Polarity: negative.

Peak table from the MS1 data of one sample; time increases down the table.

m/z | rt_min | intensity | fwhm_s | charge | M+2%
103.919 | 12.45 | 1.0e1 | 5 | - | -
138.892 | 12.45 | 3.0e0 | 5 | - | -
162.839 | 12.46 | 1.7e1 | 17 | - | -
183.014 | 12.46 | 8.1e0 | 6 | - | -
114.936 | 12.46 | 2.0e1 | 9 | - | -
136.895 | 12.46 | 1.8e1 | 5 | - | -
112.985 | 12.46 | 8.1e0 | 8 | - | -
128.932 | 12.46 | 5.1e0 | 6 | - | -
197.809 | 12.47 | 2.1e1 | 6 | - | -
200.854 | 12.47 | 1.2e1 | 9 | - | -
187.847 | 12.47 | 8.9e0 | 6 | - | -
325.179 | 12.47 | 8.9e0 | 4 | - | -
188.845 | 12.47 | 5.1e0 | 5 | - | -
309.177 | 12.48 | 8.1e0 | 6 | - | -
457.779 | 12.48 | 3.0e0 | 5 | - | -
102.949 | 12.49 | 2.8e1 | 4 | - | -
155.868 | 12.49 | 8.1e0 | 3 | - | -
123.905 | 12.50 | 7.1e0 | 5 | - | -
118.992 | 12.50 | 6.1e0 | 3 | - | -
168.839 | 12.51 | 1.7e1 | 2 | - | -
518.983 | 12.51 | 5.1e0 | 4 | - | -
208.822 | 12.52 | 8.1e0 | 6 | - | -
134.985 | 12.52 | 5.6e0 | 4 | - | -
172.870 | 12.52 | 1.8e1 | 6 | - | -
189.863 | 12.53 | 6.1e0 | 4 | - | -
311.170 | 12.54 | 4.6e1 | 19 | - | -
197.859 | 12.54 | 1.2e1 | 4 | - | -
207.836 | 12.54 | 1.0e1 | 5 | - | -
837.488 | 12.55 | 5.1e0 | 3 | - | -
117.927 | 12.57 | 3.4e1 | 21 | - | -
162.988 | 12.57 | 1.7e1 | 3 | - | -
272.800 | 12.57 | 1.5e1 | 4 | - | -
118.929 | 12.57 | 1.2e1 | 6 | - | -
129.933 | 12.57 | 7.1e0 | 2 | - | -
755.479 | 12.57 | 4.1e0 | 3 | - | -
135.898 | 12.58 | 1.0e1 | 13 | - | -
176.855 | 12.58 | 8.1e0 | 4 | - | -
485.277 | 12.59 | 3.2e1 | 6 | 1 | -
339.208 | 12.59 | 5.1e0 | 6 | - | -
125.929 | 12.61 | 2.0e1 | 6 | - | -
112.987 | 12.62 | 1.1e1 | 6 | - | -
103.921 | 12.62 | 7.2e0 | 6 | - | -
174.870 | 12.63 | 1.8e1 | 5 | - | -
265.148 | 12.63 | 9.1e0 | 7 | - | -
183.009 | 12.63 | 6.1e0 | 4 | - | -
183.856 | 12.63 | 3.0e0 | 5 | - | -
113.931 | 12.64 | 1.1e1 | 4 | - | -
118.019 | 12.64 | 6.1e0 | 3 | - | -
172.831 | 12.65 | 1.8e1 | 4 | - | -
178.973 | 12.65 | 6.1e0 | 5 | - | -
486.287 | 12.66 | 1.4e1 | 5 | - | -
309.175 | 12.66 | 1.3e1 | 6 | - | -
134.983 | 12.66 | 9.7e0 | 5 | - | -
188.902 | 12.66 | 6.1e0 | 4 | - | -
144.920 | 12.67 | 1.3e1 | 3 | - | -
199.806 | 12.67 | 7.2e0 | 4 | - | -
158.937 | 12.67 | 3.0e0 | 3 | - | -
136.893 | 12.68 | 2.1e1 | 22 | - | -
125.875 | 12.68 | 1.9e1 | 7 | - | -
114.930 | 12.68 | 1.0e1 | 3 | - | -
163.861 | 12.68 | 9.8e0 | 4 | - | -
123.902 | 12.68 | 5.7e0 | 5 | - | -
316.878 | 12.68 | 5.4e0 | 5 | - | -
176.871 | 12.69 | 7.1e0 | 3 | - | -
170.836 | 12.70 | 2.0e1 | 13 | - | -
311.166 | 12.71 | 3.5e1 | 4 | - | -
102.949 | 12.71 | 1.9e1 | 10 | - | -
113.928 | 12.71 | 7.1e0 | 9 | - | -
101.933 | 12.72 | 1.3e1 | 4 | - | -
195.813 | 12.72 | 1.1e1 | 5 | - | -
713.192 | 12.72 | 5.1e0 | 4 | - | -
421.218 | 12.73 | 6.1e0 | 6 | - | -
125.929 | 12.74 | 2.5e1 | 3 | - | -
172.827 | 12.74 | 1.4e1 | 4 | - | -
234.820 | 12.74 | 9.1e0 | 4 | - | -
325.188 | 12.74 | 1.1e1 | 3 | - | -
187.849 | 12.74 | 7.0e0 | 10 | - | -
127.931 | 12.74 | 3.0e0 | 5 | - | -
134.895 | 12.75 | 3.4e1 | 25 | - | -
129.929 | 12.75 | 5.1e0 | 7 | - | -
270.862 | 12.76 | 9.1e0 | 3 | - | -
184.861 | 12.76 | 7.2e0 | 7 | - | -
159.867 | 12.76 | 6.1e0 | 4 | - | -
306.744 | 12.76 | 5.1e0 | 5 | - | -
197.812 | 12.77 | 1.8e1 | 3 | - | -
137.007 | 12.78 | 3.0e1 | 15 | - | -
118.991 | 12.79 | 1.0e1 | 8 | - | -
159.874 | 12.79 | 8.1e0 | 3 | - | -
144.924 | 12.81 | 1.9e1 | 4 | - | -
120.897 | 12.83 | 5.1e0 | 11 | - | -
127.870 | 12.84 | 1.6e1 | 8 | - | -
161.865 | 12.84 | 1.1e1 | 4 | - | -
486.290 | 12.85 | 2.0e1 | 6 | - | -
162.837 | 12.85 | 1.4e1 | 5 | - | -
216.850 | 12.85 | 1.2e1 | 5 | - | -
113.930 | 12.85 | 1.0e1 | 5 | - | -
101.938 | 12.85 | 7.1e0 | 4 | - | -
206.975 | 12.85 | 1.3e1 | 6 | - | -
101.931 | 12.86 | 9.1e0 | 7 | - | -
174.868 | 12.87 | 1.8e1 | 6 | - | -
